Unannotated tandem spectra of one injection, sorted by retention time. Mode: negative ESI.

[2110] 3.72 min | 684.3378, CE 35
102.0221[0.49]
112.9848[0.89]
219.1341[0.42]
280.2065[0.45]
373.1270[0.45]
443.4688[0.43]
471.3831[0.50]
505.3206[0.56]
516.1897[0.45]
638.4144[1.00]

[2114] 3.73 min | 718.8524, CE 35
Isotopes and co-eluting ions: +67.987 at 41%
88.8638[0.23]
107.9184[0.24]
152.9835[0.27]
174.9563[1.00]
183.1438[0.22]
186.1760[0.27]
219.8359[0.24]
341.6622[0.22]
463.0558[0.33]
498.4131[0.27]
574.2487[0.24]
595.2901[0.26]
641.1981[0.29]
672.3674[0.34]

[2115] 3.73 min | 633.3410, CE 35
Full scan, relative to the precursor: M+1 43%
101.8936[0.87]
220.2029[0.78]
248.9857[0.80]
260.2294[0.77]
412.8054[1.00]
475.4688[0.81]
488.2279[0.84]
494.5010[0.92]

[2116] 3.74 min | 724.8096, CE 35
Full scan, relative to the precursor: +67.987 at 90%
112.9859[0.99]
132.8901[0.55]
215.0199[0.50]
248.8999[0.95]
248.9608[0.66]
316.8882[1.00]
316.9480[0.81]
354.8004[0.63]
384.8741[0.64]
536.7706[0.56]
587.6973[0.53]
589.4000[0.55]

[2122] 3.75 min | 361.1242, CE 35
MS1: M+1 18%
61.9878[1.00]
62.9926[0.07]
91.0311[0.07]
165.0018[0.08]

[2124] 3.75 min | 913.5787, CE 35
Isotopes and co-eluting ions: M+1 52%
104.9878[0.07]
116.8394[0.06]
119.0912[0.06]
212.0725[0.08]
257.1532[0.21]
286.8399[0.10]
375.1816[0.09]
518.4854[0.11]
605.3838[0.10]
764.1676[0.10]
913.5800[1.00]

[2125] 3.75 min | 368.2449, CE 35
100.0980[0.12]
156.9977[0.16]
179.0184[0.15]
183.0495[0.15]
192.9027[0.13]
199.0446[0.31]
224.0761[0.58]
235.8171[0.13]
251.9983[0.16]
264.0326[0.16]
268.0651[0.20]
296.0966[0.61]
324.0916[1.00]
336.9080[0.16]

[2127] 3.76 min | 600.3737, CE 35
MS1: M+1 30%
91.9448[0.79]
114.8637[0.80]
140.1110[0.90]
178.1875[0.80]
229.9256[0.83]
283.7939[0.88]
302.6905[1.00]
344.9449[0.94]
527.8370[0.81]
554.3690[0.98]

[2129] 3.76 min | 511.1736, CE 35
102.9563[0.47]
112.9851[0.26]
195.8126[0.16]
238.9302[0.36]
252.8443[0.18]
260.8818[0.24]
274.9816[0.17]
297.9616[0.18]
315.0597[0.26]
333.0717[0.99]
465.1682[1.00]

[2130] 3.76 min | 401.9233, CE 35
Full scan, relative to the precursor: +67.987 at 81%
129.9750[1.00]
137.1109[0.27]
290.0564[0.21]
383.9927[0.29]

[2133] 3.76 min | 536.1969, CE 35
89.0238[0.59]
108.8431[0.31]
146.0567[0.32]
192.1098[0.31]
235.2090[0.30]
238.1985[0.29]
272.2555[0.31]
358.0959[1.00]
449.4025[0.31]
457.7001[0.33]
490.1917[0.71]
500.9678[0.33]
510.1562[0.33]
517.0281[0.31]

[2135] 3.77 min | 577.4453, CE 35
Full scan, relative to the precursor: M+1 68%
104.9470[0.58]
128.0819[0.42]
152.8123[0.42]
174.9547[0.55]
177.1622[0.46]
216.1963[0.45]
219.1747[1.00]
267.9950[0.47]
270.8286[0.44]
282.9091[0.42]
304.9125[0.46]
314.8066[0.43]
317.0584[0.48]
533.4539[0.56]

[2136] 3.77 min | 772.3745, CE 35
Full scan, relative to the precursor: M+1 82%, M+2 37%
100.9330[0.72]
104.8994[0.30]
115.9201[0.34]
158.9747[0.81]
175.9039[0.34]
294.0060[0.37]
341.8345[0.30]
358.1608[0.38]
364.0594[0.42]
375.3111[0.37]
388.8520[0.38]
462.2843[1.00]
559.7496[0.44]
594.3809[0.67]

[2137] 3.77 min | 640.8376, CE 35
90.0216[0.49]
104.8707[0.45]
124.8883[0.44]
147.1594[0.49]
164.9265[1.00]
231.0263[0.46]
295.0978[0.64]
632.7975[0.53]
635.1909[0.49]

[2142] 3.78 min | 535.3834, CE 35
89.0240[0.37]
118.4332[0.21]
122.3818[0.18]
167.4889[0.22]
173.4016[1.00]
173.4114[0.85]
212.3734[0.22]
400.7000[0.22]
457.6650[0.21]

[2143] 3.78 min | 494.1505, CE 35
89.0237[0.90]
183.0086[0.91]
264.7558[1.00]
271.8798[0.85]
290.2662[0.85]
358.0946[0.83]
411.9189[0.89]

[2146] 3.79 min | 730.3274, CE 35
100.8721[0.20]
100.9333[0.31]
115.9204[0.40]
158.9754[0.43]
292.9551[0.21]
458.1060[0.18]
462.2883[0.84]
483.4030[0.18]
552.3386[1.00]
572.7255[0.27]
594.3858[0.48]
624.9005[0.24]
674.0252[0.21]
684.4349[0.94]

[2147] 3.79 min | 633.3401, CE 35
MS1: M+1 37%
81.9137[0.15]
92.5527[0.15]
96.5344[0.16]
173.4024[1.00]
173.4118[0.44]
217.8015[0.15]
257.3603[0.18]
312.6329[0.19]
500.1282[0.16]

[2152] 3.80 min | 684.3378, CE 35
112.9849[0.96]
136.9150[0.56]
144.1887[0.44]
298.9299[0.46]
302.8362[0.45]
406.7323[0.58]
467.5403[0.48]
506.3225[1.00]
638.4135[0.78]

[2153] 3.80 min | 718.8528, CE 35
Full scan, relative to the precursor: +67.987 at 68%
86.1022[0.57]
174.9562[0.94]
199.9960[0.56]
243.2003[0.64]
370.2485[0.64]
378.9165[0.66]
381.8866[0.72]
470.6825[0.61]
495.1984[0.58]
513.8978[0.60]
577.8641[0.69]
584.2119[0.60]
594.8151[0.57]
672.3631[1.00]

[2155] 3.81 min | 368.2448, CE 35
96.0007[0.17]
183.0499[0.19]
224.0758[0.57]
296.0967[0.50]
309.7189[0.20]
313.9869[0.17]
324.0919[1.00]

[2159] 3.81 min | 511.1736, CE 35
102.9562[0.39]
186.2258[0.12]
238.9303[0.16]
315.0620[0.16]
333.0717[1.00]
420.2118[0.13]
439.7765[0.12]
465.1685[0.73]
499.8023[0.17]

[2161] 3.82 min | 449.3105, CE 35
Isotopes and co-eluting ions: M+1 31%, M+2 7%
113.1237[0.82]
127.0393[0.90]
128.0061[0.86]
184.1178[0.86]
216.1964[0.87]
234.0978[0.88]
255.1980[0.76]
260.7230[0.91]
312.6956[1.00]
314.8705[0.96]

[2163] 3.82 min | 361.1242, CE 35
61.9388[0.09]
61.9879[1.00]
64.9641[0.11]
109.0693[0.07]
149.9703[0.08]
193.8733[0.07]
241.9897[0.08]
296.1657[0.08]
329.6964[0.09]

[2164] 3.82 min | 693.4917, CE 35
91.8592[0.72]
96.8537[0.66]
222.0737[0.69]
232.8140[0.83]
280.2023[0.90]
556.6277[0.77]
647.5281[1.00]

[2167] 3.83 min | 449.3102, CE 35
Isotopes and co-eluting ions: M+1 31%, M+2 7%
97.9151[0.36]
112.0753[0.42]
127.0393[0.40]
190.1508[0.46]
199.9236[0.40]
208.1231[0.37]
322.7639[0.36]
344.1450[0.38]
370.9036[0.46]
407.3508[1.00]

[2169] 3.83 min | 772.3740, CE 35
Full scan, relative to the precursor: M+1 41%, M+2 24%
95.0975[0.18]
100.9328[0.50]
158.9745[0.65]
292.2031[0.39]
430.4212[0.38]
460.3024[0.39]
523.3398[0.41]
594.3812[1.00]
633.8108[0.35]
648.6661[0.40]
726.4775[0.77]
766.8358[0.48]

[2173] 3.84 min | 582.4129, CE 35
136.1824[0.27]
156.0387[0.30]
163.8459[0.26]
234.1736[0.32]
236.2261[0.30]
337.2160[1.00]
366.1421[0.28]
436.1044[0.30]
522.3909[0.81]
522.9679[0.33]
582.4160[0.99]

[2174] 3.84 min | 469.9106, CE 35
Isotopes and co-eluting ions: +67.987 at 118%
85.3941[0.21]
92.7136[0.17]
119.9446[0.16]
129.9750[0.42]
134.6100[0.17]
135.2527[0.16]
173.4024[1.00]
173.4117[0.53]

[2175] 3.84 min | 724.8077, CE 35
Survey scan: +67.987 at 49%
104.9538[0.41]
112.9853[0.59]
175.8266[0.35]
205.9079[0.41]
248.9000[1.00]
316.8887[0.64]
414.4207[0.36]

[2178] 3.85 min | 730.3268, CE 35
97.0803[0.22]
100.9337[0.57]
104.9002[0.26]
115.9206[0.50]
158.9756[0.45]
207.2009[0.19]
247.2124[0.23]
346.3136[0.22]
449.2596[0.22]
462.2878[0.80]
492.8565[0.21]
552.3386[0.89]
594.3859[0.62]
684.4362[1.00]

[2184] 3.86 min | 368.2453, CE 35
75.9347[0.12]
139.9855[0.13]
145.8323[0.11]
160.9119[0.11]
199.0442[0.27]
224.0761[0.62]
251.0843[0.14]
251.9978[0.13]
264.0348[0.16]
268.0653[0.14]
296.0966[0.51]
324.0919[1.00]

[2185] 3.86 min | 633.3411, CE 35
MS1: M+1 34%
93.9534[0.79]
104.9187[0.75]
105.1445[0.80]
163.9573[0.70]
214.8207[0.78]
262.7632[0.82]
265.0350[0.81]
274.3318[0.80]
423.1280[0.73]
518.2004[0.84]
603.8767[1.00]

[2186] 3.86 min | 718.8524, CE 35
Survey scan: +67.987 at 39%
92.0505[0.52]
112.0491[0.52]
124.0756[0.51]
174.9559[1.00]
184.0038[0.54]
310.9317[0.53]
484.2481[0.53]
496.0614[0.54]

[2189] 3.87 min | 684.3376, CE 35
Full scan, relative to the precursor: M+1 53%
112.9853[0.74]
208.0401[0.67]
257.9466[0.67]
330.3542[0.61]
352.0746[0.83]
381.6560[0.75]
506.3205[1.00]
533.5633[0.77]

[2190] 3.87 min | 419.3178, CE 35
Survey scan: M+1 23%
89.0239[1.00]
148.9559[0.47]
216.9427[0.28]
284.9302[0.28]
357.2563[0.28]
357.2816[0.45]

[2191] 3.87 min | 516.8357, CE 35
104.8669[0.37]
112.9849[0.34]
176.9002[0.41]
189.8343[0.35]
244.8867[1.00]
254.9140[0.41]
262.0585[0.41]
265.2992[0.34]
292.7782[0.33]
308.1375[0.35]
312.8740[0.39]
322.3505[0.32]
396.3193[0.36]
430.1851[0.38]

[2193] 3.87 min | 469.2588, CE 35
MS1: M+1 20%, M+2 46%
85.0954[0.30]
93.0973[0.31]
112.9851[0.33]
163.8232[0.29]
174.1828[0.31]
248.7827[0.34]
274.2231[0.31]
333.0721[0.69]
335.0954[0.33]
382.3083[0.35]
423.1211[1.00]

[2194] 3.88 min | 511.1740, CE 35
102.9561[0.45]
112.9852[0.34]
116.8977[0.15]
184.8310[0.17]
230.1031[0.18]
238.9302[0.26]
248.8989[0.20]
306.9187[0.20]
333.0718[1.00]
465.1690[0.60]

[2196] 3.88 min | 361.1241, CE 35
61.9878[1.00]
152.1280[0.06]
184.0092[0.07]
313.8502[0.07]

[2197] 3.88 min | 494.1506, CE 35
82.0759[0.47]
88.9860[0.41]
216.9563[0.42]
225.9985[1.00]
244.9804[0.41]
298.1667[0.44]
316.0478[0.55]
358.0979[0.67]
392.0015[0.41]
411.3540[0.45]
448.1454[0.90]
491.0304[0.48]

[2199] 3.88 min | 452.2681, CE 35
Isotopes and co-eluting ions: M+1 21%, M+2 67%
271.9202[0.98]
286.8392[0.92]
309.0326[1.00]
394.3884[0.79]
402.4579[0.83]
430.6606[0.97]

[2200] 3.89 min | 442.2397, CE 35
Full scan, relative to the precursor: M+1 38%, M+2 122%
66.9368[0.87]
110.9281[0.97]
118.9167[0.93]
165.0739[0.99]
236.0542[1.00]
336.3278[0.84]

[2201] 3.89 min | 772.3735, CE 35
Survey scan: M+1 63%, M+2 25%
100.9329[0.66]
104.9318[0.46]
158.9746[1.00]
279.7901[0.42]
290.3535[0.40]
360.2356[0.39]
374.1640[0.45]
450.7018[0.39]
462.2843[0.57]
587.2850[0.43]
594.3807[0.93]
726.4764[0.96]
737.0975[0.40]
755.3442[0.45]

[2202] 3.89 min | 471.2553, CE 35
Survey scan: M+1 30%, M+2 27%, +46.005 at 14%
78.9936[0.41]
88.9421[0.44]
93.0857[0.39]
139.0064[1.00]
248.0097[0.42]
266.0603[0.46]
304.2706[0.45]
439.1815[0.56]

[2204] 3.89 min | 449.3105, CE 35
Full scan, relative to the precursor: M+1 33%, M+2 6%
104.9025[1.00]
107.8539[0.75]
181.2294[0.79]
287.7261[0.72]
291.3207[0.84]
320.0938[0.75]

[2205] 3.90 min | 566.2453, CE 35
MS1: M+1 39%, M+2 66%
100.9330[0.92]
115.9201[0.59]
119.8832[0.10]
158.9747[1.00]
292.0137[0.12]
473.1682[0.13]

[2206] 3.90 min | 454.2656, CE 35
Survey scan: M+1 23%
156.9686[0.89]
172.8156[0.85]
177.8239[0.86]
186.8067[0.89]
404.2322[0.96]
428.8663[1.00]

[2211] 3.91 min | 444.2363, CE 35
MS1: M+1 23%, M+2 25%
108.9952[1.00]
153.8855[0.84]
210.8593[0.93]
266.2873[0.89]
330.8514[0.90]
338.4036[0.88]
419.4454[0.86]

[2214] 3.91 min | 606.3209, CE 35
100.9330[1.00]
133.9266[0.50]
217.9458[0.51]
245.1430[0.50]
368.3934[0.53]
421.7888[0.51]
428.7505[0.62]

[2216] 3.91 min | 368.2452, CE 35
67.0397[0.16]
100.0339[0.19]
199.0448[0.51]
224.0762[0.68]
226.0194[0.19]
268.0669[0.20]
275.1073[0.15]
296.0966[0.55]
324.0919[1.00]

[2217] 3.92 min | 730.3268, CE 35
100.9334[0.54]
123.0783[0.30]
158.9751[0.62]
167.9467[0.33]
184.9938[0.36]
212.2505[0.36]
262.2004[0.30]
396.1034[0.30]
462.2866[0.68]
552.3378[1.00]
594.3877[0.52]
631.9868[0.32]
684.4366[0.79]

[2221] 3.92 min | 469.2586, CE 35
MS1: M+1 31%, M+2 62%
68.9829[0.32]
90.1092[0.31]
98.9171[0.39]
148.9756[0.35]
333.0712[0.87]
423.1219[1.00]

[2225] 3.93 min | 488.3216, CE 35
80.3355[0.13]
83.4822[0.13]
99.2235[0.13]
147.2839[0.15]
147.2917[0.20]
147.3017[0.17]
147.3102[0.57]
147.3199[0.29]
147.3290[0.29]
147.3388[0.20]
157.6804[0.14]
173.4040[1.00]
298.2895[0.18]
446.7415[0.14]

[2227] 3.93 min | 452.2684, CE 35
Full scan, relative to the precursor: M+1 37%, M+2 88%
77.9427[0.93]
102.8887[0.77]
110.1319[0.93]
255.9585[0.94]
291.1059[1.00]

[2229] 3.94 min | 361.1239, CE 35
61.9244[0.08]
61.9878[1.00]
79.9122[0.07]
123.8649[0.08]
141.0790[0.08]
184.8197[0.09]
245.1578[0.07]
248.9626[0.09]

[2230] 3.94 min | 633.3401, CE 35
102.9563[0.96]
151.9175[0.92]
180.8494[1.00]
181.0753[0.89]
202.9814[0.85]
236.2118[0.83]
281.1590[0.91]
399.9725[0.86]

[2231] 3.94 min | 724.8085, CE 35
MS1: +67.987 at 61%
112.9857[0.53]
132.9926[0.45]
205.0412[0.50]
248.8997[1.00]
316.8869[0.52]
316.9486[0.65]
384.8758[0.53]
448.6926[0.51]
452.8643[0.63]
621.9453[0.53]
638.1437[0.48]
646.3862[0.45]

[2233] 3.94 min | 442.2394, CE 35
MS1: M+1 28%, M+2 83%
74.0481[0.88]
84.1159[0.85]
97.9209[0.91]
241.7543[1.00]
261.2682[0.87]

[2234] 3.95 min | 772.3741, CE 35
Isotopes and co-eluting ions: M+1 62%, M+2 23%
100.9330[0.48]
115.9202[0.44]
132.0320[0.24]
146.8432[0.24]
151.9588[0.24]
158.9743[0.65]
228.0021[0.28]
408.1029[0.32]
424.3988[0.30]
487.3752[0.31]
594.3815[1.00]
651.7968[0.30]
707.3433[0.36]
726.4833[0.52]

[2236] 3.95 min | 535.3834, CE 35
85.9330[0.39]
89.0238[1.00]
100.9330[0.49]
189.2055[0.44]
196.1586[0.32]
204.2105[0.35]
223.2316[0.35]
284.0951[0.35]
338.9988[0.35]
507.5855[0.40]

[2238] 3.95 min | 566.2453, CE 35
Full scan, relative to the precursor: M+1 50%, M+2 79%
88.1078[0.10]
100.9330[0.91]
115.9201[0.54]
121.1058[0.15]
158.9746[1.00]

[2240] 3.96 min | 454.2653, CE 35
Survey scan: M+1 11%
98.9712[0.86]
145.1043[0.83]
273.0558[0.86]
277.2536[0.82]
341.8059[1.00]

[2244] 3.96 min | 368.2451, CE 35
116.0387[0.15]
161.9197[0.14]
199.0443[0.16]
209.9127[0.14]
224.0761[0.61]
268.0651[0.15]
296.0971[0.61]
324.0920[1.00]

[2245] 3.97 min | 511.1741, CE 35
102.9561[0.75]
112.9851[0.30]
238.8698[0.34]
238.9299[0.48]
249.1645[0.27]
315.0605[0.34]
333.0712[1.00]
374.8456[0.30]
452.8616[0.25]
459.9106[0.27]
465.1679[0.56]

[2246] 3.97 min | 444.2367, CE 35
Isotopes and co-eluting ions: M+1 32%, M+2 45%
68.4640[0.25]
92.1412[0.24]
92.5193[0.26]
120.1437[0.25]
157.7107[0.29]
173.4014[1.00]
173.4112[0.94]
180.7044[0.26]
318.7736[0.28]
368.1537[0.24]

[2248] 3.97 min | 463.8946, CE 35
92.1189[0.42]
93.8586[0.45]
191.9452[1.00]
387.0526[0.49]

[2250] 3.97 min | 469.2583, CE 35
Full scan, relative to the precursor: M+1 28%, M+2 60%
99.8832[0.43]
112.9852[0.82]
208.9963[0.46]
300.7956[0.49]
333.0719[0.82]
333.1654[0.52]
423.1218[1.00]

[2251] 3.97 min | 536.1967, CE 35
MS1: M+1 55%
100.9333[0.53]
225.9980[0.85]
266.0730[0.49]
358.0956[0.73]
458.6747[0.54]
490.1918[1.00]

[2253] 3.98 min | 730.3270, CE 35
119.9169[0.30]
136.9070[0.30]
144.0196[0.31]
158.9756[0.44]
250.2706[0.32]
257.3116[0.32]
387.6689[0.35]
462.2867[0.77]
500.6920[0.34]
552.3386[1.00]
587.9897[0.33]
594.3877[0.87]
618.0698[0.33]
684.4374[0.91]

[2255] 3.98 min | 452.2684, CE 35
76.9884[0.86]
170.8577[0.72]
304.8015[0.94]
307.9958[1.00]
427.4448[0.85]

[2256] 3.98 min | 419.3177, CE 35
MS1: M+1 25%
89.0238[1.00]
148.9562[0.29]
149.0043[0.23]
216.9433[0.28]
313.1939[0.24]

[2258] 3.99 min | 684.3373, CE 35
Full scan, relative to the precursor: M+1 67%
90.0049[0.35]
112.9847[1.00]
292.8482[0.38]
302.0603[0.39]
420.0625[0.38]
506.3239[0.71]

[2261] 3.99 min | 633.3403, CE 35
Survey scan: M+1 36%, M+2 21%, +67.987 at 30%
122.1011[0.92]
174.8149[0.89]
294.2818[0.88]
541.7418[1.00]

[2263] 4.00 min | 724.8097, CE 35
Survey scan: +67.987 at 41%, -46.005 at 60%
106.0117[0.56]
112.9857[0.63]
180.9734[0.72]
248.9005[0.95]
316.8871[1.00]
326.8362[0.51]
348.9933[0.48]
384.8747[0.81]
464.5342[0.54]
523.3807[0.52]

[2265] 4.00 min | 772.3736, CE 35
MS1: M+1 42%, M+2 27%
100.9330[0.50]
107.9290[0.20]
111.1313[0.20]
122.1567[0.21]
147.9784[0.24]
158.9745[0.52]
226.9745[0.29]
230.9790[0.30]
409.6658[0.29]
462.2855[0.46]
594.3821[1.00]
615.5121[0.31]
673.9983[0.32]

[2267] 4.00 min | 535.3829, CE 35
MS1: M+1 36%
80.9060[0.40]
89.0238[1.00]
349.4214[0.33]
388.3597[0.38]

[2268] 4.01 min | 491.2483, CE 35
81.9216[0.13]
100.9330[1.00]
115.9200[0.65]
140.9080[0.14]
158.9748[0.85]
331.2655[0.27]
418.8344[0.16]
445.3525[0.40]

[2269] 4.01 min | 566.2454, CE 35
84.8746[0.61]
100.9331[1.00]
101.1219[0.54]
297.0255[0.54]
364.3605[0.57]
376.9132[0.58]
424.9096[0.56]
431.2825[0.64]
509.5856[0.57]
557.2784[0.55]

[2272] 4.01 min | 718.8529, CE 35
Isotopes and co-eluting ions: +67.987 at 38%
98.8886[0.78]
100.0274[0.55]
103.8859[0.53]
159.9888[0.57]
174.9564[0.81]
206.8954[0.58]
242.9438[1.00]
257.9351[0.72]
513.1582[0.73]

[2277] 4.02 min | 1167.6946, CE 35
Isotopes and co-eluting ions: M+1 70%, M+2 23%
129.8868[0.17]
141.0701[0.22]
141.8173[0.18]
176.8148[0.23]
184.0450[0.21]
278.7418[0.23]
391.6686[0.23]
452.3582[0.23]
499.6845[0.23]
712.8500[0.25]
844.1920[0.25]
943.8504[0.27]
985.5472[0.26]
1167.6921[1.00]

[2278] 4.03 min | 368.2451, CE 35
181.0337[0.18]
199.0448[0.19]
224.0763[0.43]
296.0966[0.51]
324.0915[1.00]

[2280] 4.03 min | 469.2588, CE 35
112.9849[0.96]
181.8966[0.46]
309.0912[0.48]
309.1150[0.46]
333.0721[1.00]
342.3269[0.51]
423.1227[1.00]
449.5384[0.51]

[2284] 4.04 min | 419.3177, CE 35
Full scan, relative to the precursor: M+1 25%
68.0496[0.24]
80.9677[0.22]
89.0238[1.00]
148.9566[0.41]
216.9426[0.31]
242.9361[0.25]
268.7109[0.26]
317.8967[0.24]
357.2822[0.36]

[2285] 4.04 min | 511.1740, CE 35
76.9985[0.27]
78.9667[0.29]
102.9562[0.98]
220.1881[0.28]
238.9304[0.57]
260.8818[0.37]
306.9186[0.36]
315.0610[0.38]
333.0721[1.00]
353.1187[0.25]
374.8435[0.42]
408.3956[0.25]
465.1697[0.84]
467.2607[0.26]

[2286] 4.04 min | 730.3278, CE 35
86.0902[0.31]
95.8828[0.32]
100.9335[0.59]
158.9755[0.32]
277.9613[0.32]
340.8429[0.32]
442.0182[0.30]
462.2857[0.54]
539.5245[0.32]
552.3369[0.51]
594.3857[0.70]
633.0891[0.32]
684.4360[1.00]

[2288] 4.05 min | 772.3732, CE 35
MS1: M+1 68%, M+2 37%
100.9330[0.40]
102.0612[0.16]
115.9202[0.39]
128.9669[0.21]
133.9017[0.22]
140.9381[0.20]
158.9744[0.48]
276.0502[0.27]
293.9002[0.28]
356.7512[0.30]
448.9778[0.33]
462.2848[0.54]
471.9132[0.30]
594.3806[1.00]

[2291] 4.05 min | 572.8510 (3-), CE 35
147.2910[0.20]
147.2997[0.23]
147.3089[0.51]
147.3186[0.28]
147.3279[0.25]
147.3365[0.16]
164.9266[0.16]
173.4063[1.00]
314.6575[0.14]
480.2957[0.15]
526.3369[0.16]
707.4520[0.16]
1080.4746[0.14]
1555.3905[0.21]

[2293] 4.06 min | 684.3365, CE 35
80.0076[0.46]
253.7218[0.50]
273.2820[0.48]
506.3218[1.00]
517.8196[0.45]

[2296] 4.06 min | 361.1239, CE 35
61.9878[1.00]
200.8434[0.07]
242.8559[0.07]
285.0957[0.07]

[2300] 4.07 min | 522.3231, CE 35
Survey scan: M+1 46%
82.7313[0.14]
97.3047[0.16]
104.9026[0.15]
171.7522[0.17]
173.4002[0.30]
173.4094[1.00]
191.9457[0.15]
249.5988[0.14]
431.6996[0.15]

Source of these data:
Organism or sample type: Homo sapiens
MS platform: Obitrap ID-X Tribrid
Study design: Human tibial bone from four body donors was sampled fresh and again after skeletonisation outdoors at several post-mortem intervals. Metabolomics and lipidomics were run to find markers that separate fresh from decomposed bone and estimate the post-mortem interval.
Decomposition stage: Fresh
Material: tibial bone
Method: HILIC, negative ESI, metabolomics
Clinical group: deceased body donor
Time: 2-10 days (fresh, pre-placement)
Dataset: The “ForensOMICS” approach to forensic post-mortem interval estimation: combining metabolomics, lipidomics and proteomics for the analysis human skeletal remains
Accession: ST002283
